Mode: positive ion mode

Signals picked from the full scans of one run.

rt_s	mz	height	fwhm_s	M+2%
868	508.461	1.5e1	4	-
868	470.451	9.0e0	6	-
868	186.985	3.0e1	5	-
868	144.988	1.6e1	12	-
868	100.968	9.1e0	5	-
869	532.455	1.1e1	5	-
869	149.028	7.1e0	5	-
869	590.531	1.0e1	5	-
870	115.967	3.1e1	3	-
870	367.172	1.9e1	4	-
871	468.437	1.3e1	5	-
871	665.636	6.1e0	3	-
871	223.990	2.1e1	4	-
871	113.972	1.0e1	7	-
871	521.473	9.1e0	5	-
871	449.250	9.1e0	6	-
871	112.973	7.1e0	6	-
872	539.157	4.5e1	9	-
872	101.513	1.8e1	9	-
872	512.497	1.3e1	5	-
872	586.499	9.1e0	4	-
872	641.062	8.1e0	4	-
872	650.616	1.1e1	4	-
873	284.906	2.2e1	2	-
873	241.886	2.0e1	10	-
873	534.463	1.9e1	3	-
873	610.587	1.4e1	4	-
873	536.489	1.2e1	5	-
873	520.456	1.1e1	5	-
873	595.555	1.0e1	4	-
873	338.332	1.0e1	4	-
873	571.449	7.1e0	5	-
873	493.434	7.1e0	5	-
873	566.525	1.9e1	5	-
874	448.235	3.4e1	7	-
874	270.089	3.2e1	10	-
874	115.973	2.3e1	3	-
874	564.509	1.7e1	5	-
874	114.016	9.9e0	5	-
874	537.130	8.1e0	4	-
